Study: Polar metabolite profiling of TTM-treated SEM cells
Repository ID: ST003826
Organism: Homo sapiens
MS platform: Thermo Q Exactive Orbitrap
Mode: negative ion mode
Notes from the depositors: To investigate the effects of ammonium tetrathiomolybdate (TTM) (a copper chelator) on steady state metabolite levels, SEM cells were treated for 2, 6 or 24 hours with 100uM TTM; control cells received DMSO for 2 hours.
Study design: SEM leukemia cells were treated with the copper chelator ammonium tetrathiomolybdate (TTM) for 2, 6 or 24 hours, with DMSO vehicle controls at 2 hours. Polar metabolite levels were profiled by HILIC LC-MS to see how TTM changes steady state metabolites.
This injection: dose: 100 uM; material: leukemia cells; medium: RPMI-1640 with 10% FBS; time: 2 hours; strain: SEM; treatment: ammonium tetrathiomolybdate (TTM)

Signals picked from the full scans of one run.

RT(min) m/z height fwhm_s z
13.61 201.004 5.8e5 20 -
13.61 381.047 5.7e5 5 -
13.61 262.027 4.6e5 5 -
13.61 149.009 4.2e5 28 -
13.61 173.009 4.2e5 17 -
13.61 74.025 4.2e5 5 -
13.61 209.976 3.6e5 6 -
13.61 397.041 3.5e5 7 -
13.61 123.902 3.1e5 80 -
13.61 427.051 2.6e5 33 -
13.61 309.025 1.9e5 76 -
13.63 165.019 8.0e5 344 -
13.63 396.970 3.2e5 32 -
13.63 473.056 2.3e5 44 -
13.63 419.987 2.2e5 12 -
13.63 429.067 2.1e5 85 -
13.63 663.114 2.1e5 7 -
13.63 285.036 2.0e5 34 -
13.65 373.041 2.2e6 31 1
13.65 225.004 1.9e6 21 1
13.65 419.046 1.0e6 35 1
13.65 343.030 8.4e5 81 -
13.65 323.025 7.4e5 26 -
13.65 209.009 6.2e5 14 -
13.65 327.035 5.9e5 104 -
13.65 210.992 5.6e5 13 -
13.65 355.051 5.4e5 14 -
13.65 433.062 5.3e5 104 -
13.65 322.066 5.3e5 14 -
13.65 285.025 5.0e5 129 -
13.65 383.025 5.0e5 18 -
13.65 110.024 4.7e5 20 -
13.65 365.036 4.0e5 51 -
13.65 385.041 3.6e5 102 -
13.65 293.014 3.4e5 17 -
13.65 445.062 3.2e5 85 -
13.65 399.998 3.1e5 17 -
13.65 278.015 3.0e5 8 -
13.65 358.041 2.9e5 80 -
13.65 264.998 2.9e5 32 -
13.65 339.035 2.3e5 131 -
13.65 502.012 2.0e5 17 -
13.65 479.068 1.9e5 51 -
13.65 169.087 1.9e5 360 -
13.65 277.056 1.9e5 63 -
13.67 282.025 5.5e5 21 -
13.67 364.026 2.3e5 18 -
13.67 487.072 2.2e5 35 -
13.69 194.993 3.9e5 59 -
13.73 302.015 3.7e5 19 -
13.73 415.051 3.6e5 118 -
13.75 198.988 2.2e6 14 1
13.75 334.041 8.5e5 25 -
13.75 154.998 6.7e5 21 -
13.75 431.046 3.1e5 104 -
13.83 106.041 4.4e5 7 -
13.87 151.003 8.0e5 32 -
13.87 208.025 1.9e5 102 -
13.89 437.057 9.0e5 23 1
13.89 182.046 6.2e5 207 -
13.89 112.004 5.8e5 13 -
13.89 123.008 5.5e5 43 -
13.89 449.057 3.7e5 90 -
13.89 324.036 2.2e5 156 -
13.91 345.010 5.7e5 20 -
13.91 125.024 4.8e5 52 -
13.91 237.025 4.6e5 15 -
13.91 281.014 3.1e5 18 -
13.91 328.030 2.5e5 99 -
13.91 183.988 2.2e5 14 -
13.93 315.046 4.0e5 25 -
13.93 332.025 2.1e5 76 -
13.99 295.009 3.9e5 24 -
14.03 247.009 1.1e6 24 -
14.09 240.998 1.2e6 24 1
14.09 401.036 5.0e5 60 -
14.09 239.019 3.6e5 130 -
14.11 259.009 1.6e6 21 1
14.11 304.031 5.4e5 18 -
14.11 325.041 2.9e5 19 -
14.11 238.983 2.0e5 25 -
14.15 212.020 7.5e5 17 -
14.20 227.019 6.4e5 44 -
14.20 117.928 4.3e5 76 -
14.20 298.020 3.9e5 26 -
14.20 256.009 3.4e5 46 -
14.22 289.020 2.0e6 45 1
14.22 367.972 6.0e5 20 -
14.22 325.020 3.3e5 120 -
14.22 413.036 2.2e5 91 -
14.24 288.949 2.6e6 5 -
14.24 210.972 2.4e6 5 -
14.24 347.025 7.3e5 108 1
14.24 317.015 6.8e5 24 1
14.24 287.953 6.4e5 5 -
14.24 213.004 6.4e5 22 -
14.24 387.020 6.2e5 15 -
14.24 209.976 5.9e5 7 -
14.24 270.938 4.9e5 6 -
14.24 366.927 3.6e5 4 -
14.24 142.998 2.0e5 18 -
14.28 155.000 2.2e5 41 -
14.34 241.035 3.5e5 19 -
14.36 251.015 7.7e5 95 -
14.36 127.999 3.9e5 135 -
14.42 302.015 2.0e6 15 1
14.44 112.937 3.6e5 82 -
14.46 131.082 7.3e5 24 -
14.46 106.041 6.0e5 18 -
14.46 195.086 5.7e5 25 -
14.48 210.972 3.0e6 5 -
14.48 288.949 2.8e6 5 -
14.48 196.976 1.6e6 13 -
14.48 116.983 1.2e6 5 -
14.48 213.999 1.0e6 14 -
14.48 221.030 9.4e5 5 -
14.48 307.030 8.2e5 5 -
14.48 209.976 7.6e5 11 -
14.48 337.041 7.3e5 5 -
14.48 287.953 6.8e5 5 -
14.48 270.939 6.0e5 5 -
14.48 375.020 4.3e5 28 -
14.48 143.915 3.7e5 6 -
14.48 109.040 3.5e5 5 -
14.48 170.009 3.3e5 21 -
14.48 74.025 2.6e5 12 -
14.48 316.981 2.1e5 58 -
14.50 203.019 8.7e5 20 -
14.52 128.010 2.3e5 282 -
14.54 195.905 1.4e6 71 -
14.54 183.112 1.2e6 25 -
14.54 273.882 5.1e5 73 -
14.64 288.949 3.1e6 7 -
14.64 210.972 2.9e6 7 -
14.64 275.004 1.7e6 19 1
14.64 231.014 9.2e5 17 -
14.64 389.036 9.0e5 27 1
14.64 270.938 7.2e5 4 -
14.64 209.976 7.1e5 9 -
14.64 287.953 6.9e5 7 -
14.64 302.999 5.8e5 19 -
14.64 305.015 5.5e5 84 -
14.64 366.927 4.5e5 8 -
14.64 258.025 3.0e5 19 -
14.64 239.003 2.8e5 7 -
14.64 226.983 2.4e5 17 -
14.66 149.009 2.9e5 17 -
14.75 272.883 2.4e6 79 -
14.75 252.014 2.1e5 19 -
14.75 381.031 2.1e5 24 -
14.75 263.004 1.9e5 19 -
14.75 489.051 1.9e5 26 -
14.87 288.949 2.7e6 5 -
14.87 210.972 2.3e6 5 -
14.87 225.999 1.5e6 32 -
14.87 209.009 1.4e6 24 1
14.87 287.953 6.6e5 5 -
14.87 209.976 5.2e5 6 -
14.87 270.939 5.0e5 5 -
14.87 249.025 4.8e5 17 -
14.87 366.927 3.4e5 6 -
14.89 228.998 1.2e6 17 1
14.89 252.998 8.0e5 36 1
14.95 228.015 4.9e5 15 -
14.97 106.041 6.7e5 15 -
14.99 187.024 9.0e5 15 -
14.99 221.009 2.8e5 18 -
15.09 335.025 1.2e6 17 1
15.09 241.994 2.7e5 18 -
15.13 210.972 1.1e6 6 -
15.15 256.009 3.7e5 18 -
15.25 275.004 1.2e6 14 1
15.25 312.036 2.4e5 25 -
15.27 106.041 2.0e6 6 -
15.27 210.972 1.5e6 5 -
15.27 288.949 1.5e6 6 -
15.27 279.052 1.0e6 7 -
15.27 109.040 9.1e5 5 -
15.27 83.025 6.0e5 8 -
15.27 209.976 4.3e5 6 -
15.27 287.953 3.6e5 5 -
15.27 91.030 3.4e5 5 -
15.27 137.036 2.1e5 45 -
15.27 82.030 2.0e5 8 -
15.39 288.949 1.6e6 5 -
15.39 210.972 1.5e6 5 -
15.39 106.041 4.9e5 11 -
15.39 287.953 3.7e5 5 -
15.39 270.938 3.6e5 6 -
15.45 214.985 7.0e5 24 -
15.45 215.977 3.7e5 25 -
15.51 258.920 4.8e5 320 -
15.55 364.990 2.7e6 6 1
15.55 210.972 1.9e6 6 -
15.55 288.949 1.9e6 7 -
15.55 209.976 5.4e5 5 -
15.55 217.035 5.0e5 6 -
15.55 287.953 4.8e5 8 -
15.55 257.981 4.3e5 5 -
15.55 270.938 3.9e5 6 -
15.55 157.014 3.4e5 6 -
15.55 221.030 2.9e5 5 -
15.55 201.004 2.9e5 5 -
15.55 444.947 2.8e5 23 -
15.55 366.927 2.5e5 8 -
15.61 287.004 6.0e5 21 1
15.61 302.999 2.2e5 23 -
15.63 298.913 2.5e5 205 -
15.63 171.030 2.0e5 18 -
15.69 383.949 2.1e5 23 -
15.73 210.988 2.1e5 29 -
15.77 313.019 9.2e5 19 1
15.79 242.978 7.4e5 15 1
15.87 106.041 5.7e5 10 -
15.87 109.040 3.9e5 5 -
15.87 83.025 2.7e5 6 -
15.89 210.972 2.9e6 5 -
15.89 191.019 2.6e6 5 1
15.89 287.953 8.3e5 5 -
15.89 209.976 7.1e5 6 -
15.89 116.983 6.9e5 5 -
15.89 257.981 6.5e5 6 -
15.89 217.035 6.3e5 5 -
15.89 270.938 5.8e5 6 -
15.89 366.927 5.0e5 6 -
15.89 157.014 4.7e5 6 -
15.89 239.003 4.1e5 5 -
15.89 293.051 3.7e5 5 -
15.89 316.980 3.6e5 5 -
15.89 221.030 3.6e5 6 -
15.89 289.948 3.2e5 7 -
15.89 152.988 3.1e5 83 -
15.89 334.991 2.6e5 5 -
15.89 247.045 2.2e5 5 -
15.89 170.993 2.0e5 18 -
15.89 340.930 2.0e5 7 -
15.93 276.931 2.0e5 266 -
15.96 214.983 2.1e6 17 1
16.04 313.930 9.3e5 70 -
16.04 255.014 5.5e5 27 -
16.04 350.860 4.4e5 78 -
16.04 389.036 4.0e5 24 1
16.04 170.997 3.3e5 75 -
16.04 281.150 2.8e5 273 -
16.04 244.993 2.4e5 17 -
16.06 208.934 2.8e5 69 -
16.10 235.953 1.2e6 70 -
16.12 406.902 6.3e5 146 -
16.16 192.911 4.3e5 69 -
16.16 336.898 3.1e5 177 -
16.16 310.901 3.1e5 50 -
16.16 135.945 2.0e5 302 -
16.18 198.954 4.8e5 362 -
16.18 268.993 3.5e5 25 -
16.20 288.949 1.9e6 7 -
16.20 210.972 1.1e6 7 -
16.20 225.004 8.8e5 23 1
16.20 359.025 6.0e5 14 -
16.20 483.897 4.0e5 109 -
16.20 287.953 3.9e5 7 -
16.20 387.020 3.4e5 24 -
16.20 366.927 3.4e5 7 -
16.20 217.035 2.1e5 8 -
16.20 305.015 2.0e5 17 -
16.20 289.948 2.0e5 7 -
16.22 485.895 2.3e5 34 -
16.26 196.903 3.3e5 69 -
16.26 274.880 2.1e5 46 -
16.26 394.938 2.1e5 21 -
16.36 240.998 7.8e5 17 1
16.36 231.974 2.6e5 18 -
16.42 88.988 3.5e6 5 -
16.42 288.949 1.5e6 15 -
16.42 210.972 1.1e6 7 -
16.42 279.052 9.9e5 5 -
16.42 249.042 4.3e5 5 -
16.42 209.976 3.5e5 6 -
16.42 257.981 3.4e5 5 -
16.42 157.014 2.6e5 5 -
16.44 270.938 3.0e5 14 -
16.44 366.927 2.7e5 12 -
16.50 268.009 8.9e5 19 -
16.54 279.052 2.8e6 6 -
16.54 309.063 1.1e6 11 -
16.54 249.042 9.3e5 7 -
16.54 257.981 4.9e5 5 -
16.54 217.035 4.6e5 5 -
16.54 157.014 3.4e5 6 -
16.54 330.039 2.1e5 11 -
16.54 221.030 2.0e5 4 -
16.64 106.041 8.1e5 7 -
16.64 107.036 2.5e5 10 -
16.64 148.051 2.0e5 11 -
16.70 109.040 5.1e5 8 -
16.70 83.025 3.1e5 12 -
16.72 288.949 1.9e6 14 -
16.72 210.972 1.5e6 14 -
16.72 287.953 4.3e5 14 -
16.72 209.976 3.8e5 11 -
16.72 330.040 2.1e5 14 -
16.82 279.052 7.7e5 11 -
16.82 257.981 3.8e5 11 -
16.82 309.063 3.5e5 20 -
16.82 157.014 2.9e5 14 -
16.82 278.056 1.9e5 22 -
16.84 106.041 5.2e5 5 -
16.94 328.925 4.3e5 192 -
16.98 157.014 3.4e5 6 -
16.98 262.953 2.7e5 8 -
16.98 366.927 2.6e5 17 -
16.98 316.981 2.4e5 14 -
16.98 201.004 2.3e5 20 -
17.02 109.040 6.5e5 6 -
17.02 83.025 4.4e5 7 -
17.02 122.036 2.2e5 7 -
17.02 137.035 1.9e5 8 -
17.10 279.052 5.5e5 7 -
17.10 270.938 3.4e5 18 -
17.10 394.937 2.3e5 42 -
17.10 166.044 1.9e5 41 -
17.12 106.041 7.0e5 17 -
17.12 217.035 4.7e5 6 -
17.12 293.051 2.8e5 7 -
17.12 308.995 2.4e5 6 -
17.12 157.014 2.4e5 13 -
17.12 107.036 1.9e5 5 -
17.14 83.025 2.8e5 6 -
17.14 137.035 1.9e5 7 -
17.18 96.977 4.0e5 56 -
17.18 165.092 2.3e5 320 -
17.20 121.029 1.0e6 14 -
17.20 394.986 3.1e5 105 -
17.22 397.963 7.9e5 103 1
17.26 250.947 2.5e5 136 -
17.30 109.040 4.8e5 8 -
17.32 416.946 3.0e5 65 1
17.34 350.975 1.8e6 107 -
17.40 293.175 1.4e6 353 1
17.40 239.140 3.7e5 252 -
17.40 351.978 2.9e5 55 -
17.41 116.928 2.1e6 54 -
17.41 259.984 6.6e5 85 -
17.41 303.974 5.2e5 50 -
17.41 494.889 4.5e5 48 1
17.43 308.981 4.0e5 119 -
17.43 292.891 2.5e5 55 -
17.45 166.054 1.1e6 382 -
17.45 121.029 1.0e6 8 -
17.45 252.998 3.0e5 18 -
17.47 96.977 4.2e5 19 -
17.47 106.041 2.2e5 10 -
17.51 210.972 6.4e5 5 -
17.51 394.938 2.3e5 20 -
17.69 155.947 2.2e5 104 -
17.75 154.947 2.0e6 137 -
17.75 232.924 1.3e6 64 -
17.75 173.957 8.4e5 137 1
17.75 237.124 7.8e5 328 -
17.75 251.015 7.6e5 79 -
17.75 174.954 5.5e5 118 -
17.75 268.993 3.9e5 17 1
17.75 233.924 2.3e5 64 -
17.77 169.098 2.1e5 389 -
17.95 194.939 2.5e5 173 -
18.05 106.041 1.1e6 4 -
18.05 109.040 6.3e5 5 -
18.05 83.025 4.5e5 5 -
18.05 122.036 2.4e5 8 -
18.05 136.051 2.2e5 6 -
18.11 127.999 4.3e5 73 -
18.13 188.020 2.9e5 83 -
18.13 204.913 2.2e5 48 -
18.15 94.993 3.2e5 140 -
18.17 350.870 2.3e5 11 -
18.19 146.966 4.1e5 10 -
18.19 310.877 2.6e5 17 -
18.21 162.960 3.4e6 7 -
18.21 416.841 2.1e5 12 -
18.27 364.990 3.3e6 5 1
18.27 257.981 6.0e5 4 -
18.27 293.051 1.9e5 5 -
18.29 106.041 6.6e5 6 -
18.29 109.040 5.9e5 5 -
18.29 83.025 4.9e5 5 -
18.29 91.030 2.2e5 7 -
18.31 140.978 1.7e6 5 -
18.33 123.902 3.4e5 14 -
18.37 171.960 2.1e6 6 -
18.37 96.988 1.9e6 6 -
18.37 944.024 2.6e5 8 -
18.41 169.007 3.1e5 152 -
18.41 200.957 2.0e5 14 -
18.43 895.369 2.5e5 33 -
18.45 188.929 2.6e5 7 -
18.49 96.988 3.4e6 7 -
18.49 633.295 4.8e5 22 -
18.49 334.879 4.2e5 6 -
18.49 122.972 3.4e5 21 -
18.49 732.093 2.8e5 26 -
18.49 257.981 2.6e5 9 -
